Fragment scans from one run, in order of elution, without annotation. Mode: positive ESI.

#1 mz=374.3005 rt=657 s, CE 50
205.625	100
176.996	96
68.466	90
344.577	88
142.089	82
51.590	81
116.962	78

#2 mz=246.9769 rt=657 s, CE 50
128.987	100
57.263	59
132.221	50
171.618	44
59.901	41

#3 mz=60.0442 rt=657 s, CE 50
60.044	100
43.018	32
48.705	1
42.554	1

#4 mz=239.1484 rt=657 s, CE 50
89.060	100
88.076	55
131.118	48
70.065	40

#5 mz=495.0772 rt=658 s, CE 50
84.045	100
258.030	89
148.061	75
240.020	69
318.794	55
408.786	44
130.050	40
54.995	39
126.970	35
83.074	31

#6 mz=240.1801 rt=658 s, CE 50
62.140	100
56.609	89
89.414	83
87.648	82
84.422	82
94.753	80

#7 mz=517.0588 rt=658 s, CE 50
280.012	100
94.345	79
430.092	77
66.143	70
100.805	69
83.314	68
93.361	68
92.300	68
87.616	65
66.068	64
228.664	64
64.325	61

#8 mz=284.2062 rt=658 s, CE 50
150.228	100
79.869	95
218.423	81
70.780	80
130.092	73
57.070	71
95.195	70

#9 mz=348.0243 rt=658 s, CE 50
136.062	100
97.029	10
240.018	4
128.987	4

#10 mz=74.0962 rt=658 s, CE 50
74.096	100
46.065	11

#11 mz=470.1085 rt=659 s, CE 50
264.066	100
153.982	60
417.268	56
277.974	50

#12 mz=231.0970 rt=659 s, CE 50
70.065	100

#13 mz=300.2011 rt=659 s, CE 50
89.060	100
94.916	74
127.041	70
67.282	67

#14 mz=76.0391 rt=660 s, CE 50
76.040	100
52.895	96
46.429	81

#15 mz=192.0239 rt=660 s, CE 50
51.141	100
54.168	100
146.561	98
155.210	91
55.151	88
47.007	87
122.431	86
53.527	84

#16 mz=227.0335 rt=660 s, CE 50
140.001	100
51.081	75
50.637	70
87.059	61

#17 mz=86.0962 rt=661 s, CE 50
86.097	100
44.049	46

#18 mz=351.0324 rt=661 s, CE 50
85.028	100
159.991	86
315.012	81
157.974	39
116.985	39
64.998	36
99.943	26

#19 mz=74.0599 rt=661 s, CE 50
46.065	100

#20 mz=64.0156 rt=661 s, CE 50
43.959	100
45.141	100
54.725	95
47.638	93
47.238	93

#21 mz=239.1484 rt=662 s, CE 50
89.060	100
131.118	54
70.065	51
88.076	33
128.095	26

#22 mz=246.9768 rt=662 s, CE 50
128.987	100
137.537	34
52.737	27
50.555	25
100.054	24

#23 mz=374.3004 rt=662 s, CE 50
89.370	100
84.962	98
106.110	94
64.901	87
80.531	86
112.191	85

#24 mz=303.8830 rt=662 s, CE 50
91.054	100
58.065	35
212.237	27

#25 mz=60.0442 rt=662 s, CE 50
60.044	100
43.018	34
42.034	2
45.104	1
40.015	1
47.916	1

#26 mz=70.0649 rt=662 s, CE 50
70.065	100
51.467	19

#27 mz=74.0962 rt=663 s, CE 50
74.096	100
46.065	11

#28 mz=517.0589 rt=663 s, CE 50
102.036	100
223.128	87
244.955	82
249.065	77
91.949	74

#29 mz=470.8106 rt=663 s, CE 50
88.339	100
408.787	96
277.948	95
264.423	93
73.214	93
84.707	92
55.536	92
114.942	92
117.580	88
51.530	86

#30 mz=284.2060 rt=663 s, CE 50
98.648	100
139.116	95
109.398	92
125.994	92
89.581	87

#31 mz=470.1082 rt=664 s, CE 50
264.067	100
153.983	48
50.222	35
54.278	35
80.795	32
50.771	31

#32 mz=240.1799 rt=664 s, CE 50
158.053	100
205.782	99
122.415	99
194.876	99

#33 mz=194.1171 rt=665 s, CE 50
135.044	100
194.117	54
58.065	28
107.049	16
59.073	6

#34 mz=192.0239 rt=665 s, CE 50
96.570	100
156.619	98
168.814	94
75.281	93
46.597	92
74.252	90
158.499	84

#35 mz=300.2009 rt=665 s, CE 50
106.655	100
199.641	89
90.393	85
172.830	84

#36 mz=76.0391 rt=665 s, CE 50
50.571	100
41.854	70
71.030	70

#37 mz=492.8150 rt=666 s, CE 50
207.266	100
471.807	97
436.357	95
355.793	92
185.844	87
391.039	86

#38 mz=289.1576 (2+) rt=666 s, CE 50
70.065	100
79.626	26

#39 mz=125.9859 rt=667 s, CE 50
108.045	100
84.960	68
81.046	47

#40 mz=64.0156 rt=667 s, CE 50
46.657	100
46.885	94
51.540	90

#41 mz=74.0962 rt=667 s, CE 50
74.096	100
46.065	11

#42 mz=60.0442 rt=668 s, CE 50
60.044	100
43.018	36
42.034	2
46.090	1

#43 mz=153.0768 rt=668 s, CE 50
88.058	100
94.840	38
128.550	36
70.987	31
94.586	30
69.161	30
45.321	29
41.387	27
112.409	27
41.727	24

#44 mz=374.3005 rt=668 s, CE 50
276.895	100
96.332	85
179.524	84

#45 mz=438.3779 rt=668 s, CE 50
59.117	100
328.256	87

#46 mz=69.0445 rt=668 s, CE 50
69.045	100
40.740	12
65.558	10
42.091	9

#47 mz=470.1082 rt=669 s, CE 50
264.066	100
155.307	68
212.323	64
317.078	58
311.631	54
54.304	54
351.310	54

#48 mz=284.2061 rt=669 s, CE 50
180.628	100
80.599	97
137.592	91
162.290	89
91.823	87
51.971	86
137.445	77

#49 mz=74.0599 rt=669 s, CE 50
46.065	100

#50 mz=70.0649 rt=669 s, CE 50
70.065	100

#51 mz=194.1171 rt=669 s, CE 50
135.044	100
194.117	64
58.065	27
107.049	20

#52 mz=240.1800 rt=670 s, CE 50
109.043	100
104.504	89
89.621	88
68.835	88
86.020	86
115.161	85

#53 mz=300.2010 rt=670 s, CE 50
290.287	100
89.060	89
78.852	84
127.739	80

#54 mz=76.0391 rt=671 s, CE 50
76.039	100
48.855	71
68.433	58
45.370	58
52.216	56

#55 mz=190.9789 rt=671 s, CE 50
85.097	100
66.021	97
51.435	88
46.805	87
43.797	80

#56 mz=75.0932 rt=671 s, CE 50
47.068	100
46.065	86
41.189	23
47.226	22
64.405	21
70.927	21
46.424	20

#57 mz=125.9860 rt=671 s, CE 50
108.044	100
84.960	76
64.017	63
75.509	60
123.700	53

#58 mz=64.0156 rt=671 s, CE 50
46.682	100

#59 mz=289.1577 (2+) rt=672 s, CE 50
70.065	100
83.876	18
238.150	18
94.981	18
110.070	17
340.879	17
400.385	16
110.966	16

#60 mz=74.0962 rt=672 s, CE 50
74.096	100
46.065	10

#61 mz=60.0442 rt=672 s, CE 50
60.044	100
43.018	37
42.034	2

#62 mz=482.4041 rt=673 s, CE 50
67.617	100
70.902	97
73.663	88
452.684	87
128.296	87
118.060	85
52.511	82

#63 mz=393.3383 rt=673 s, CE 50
322.253	100
251.167	30
292.717	28
79.912	26
86.029	26

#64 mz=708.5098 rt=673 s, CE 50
495.267	100
327.076	81
383.140	62
439.202	62
551.326	62
261.879	38
605.338	35

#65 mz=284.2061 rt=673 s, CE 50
89.059	100
259.994	82
218.892	75
59.028	74

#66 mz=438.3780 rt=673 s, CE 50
89.059	100
59.195	93
332.370	81
52.302	77
311.468	77

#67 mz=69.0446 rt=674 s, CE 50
69.045	100
55.100	11

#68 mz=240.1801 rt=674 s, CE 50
151.800	100
215.162	96
131.397	91
66.457	88
52.059	88
50.253	85

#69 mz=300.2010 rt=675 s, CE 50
70.786	100
230.400	94
84.169	83
118.057	82
179.705	72

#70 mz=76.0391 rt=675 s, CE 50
76.039	100
64.758	73
46.390	72

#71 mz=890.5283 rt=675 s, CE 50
110.071	100
216.790	44
153.007	43
195.311	37

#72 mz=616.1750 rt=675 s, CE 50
557.167	100
616.178	94
498.151	62
497.148	35
99.132	26
289.868	20
546.279	20
112.987	19
283.817	18

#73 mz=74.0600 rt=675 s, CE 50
46.065	100

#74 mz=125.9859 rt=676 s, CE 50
108.045	100
101.508	81
105.251	73
97.921	71
68.777	69
62.294	68

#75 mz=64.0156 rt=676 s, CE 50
55.166	100
42.515	99
40.373	87

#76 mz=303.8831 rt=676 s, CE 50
91.054	100
58.065	37
212.237	24
262.129	3

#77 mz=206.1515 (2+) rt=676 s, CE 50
206.152	100
58.065	59
84.081	48
158.658	33
221.952	33
180.575	31
362.999	30
58.393	29
315.991	29
53.421	29
350.671	27
58.594	27
63.317	27

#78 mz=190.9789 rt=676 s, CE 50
49.458	100
49.022	88
145.310	86
50.401	79
53.690	74

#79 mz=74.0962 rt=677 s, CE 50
74.096	100
46.065	10

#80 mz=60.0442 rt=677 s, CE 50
60.044	100
43.018	37
42.034	2
50.213	1

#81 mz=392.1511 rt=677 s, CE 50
347.094	100
135.119	73
105.975	66
55.043	58

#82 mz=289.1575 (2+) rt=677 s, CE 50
70.065	100
96.921	78
105.294	73
255.353	70
351.439	68
403.022	68
237.353	66
124.746	62

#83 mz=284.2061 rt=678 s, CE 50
103.990	100
59.917	99
82.078	99
85.040	95

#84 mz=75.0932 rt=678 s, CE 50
46.065	100
47.068	70
46.466	30
72.926	29
52.813	28

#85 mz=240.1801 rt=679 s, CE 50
51.962	100
145.860	100
100.076	99
199.009	93

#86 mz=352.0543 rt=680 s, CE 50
223.012	100
176.181	75

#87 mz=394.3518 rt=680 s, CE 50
347.142	100
222.691	78
72.542	77
55.753	71
57.090	69
52.952	69

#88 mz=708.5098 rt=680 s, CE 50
495.270	100
327.078	74
551.328	64
383.144	51
159.843	47
439.200	44
563.679	43

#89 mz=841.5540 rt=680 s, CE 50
110.071	100
257.278	43
559.640	42
120.080	42
377.771	40

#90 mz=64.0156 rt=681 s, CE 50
40.388	100
44.393	89
51.409	78

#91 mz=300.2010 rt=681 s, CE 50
89.060	100
93.806	82
188.296	79
94.072	77
96.351	76
51.887	73

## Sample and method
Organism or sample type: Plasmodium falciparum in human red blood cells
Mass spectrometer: Thermo Orbitrap Exploris 240
Sample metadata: health: infected; treatment: vehicle (DMSO); time: 8 h; strain: PfD7-GFP; material: red blood cells; chromatography: HILIC; Atlantis Premier BEH Z-HILIC (100 x 2.1mm, 1.7um)
Project: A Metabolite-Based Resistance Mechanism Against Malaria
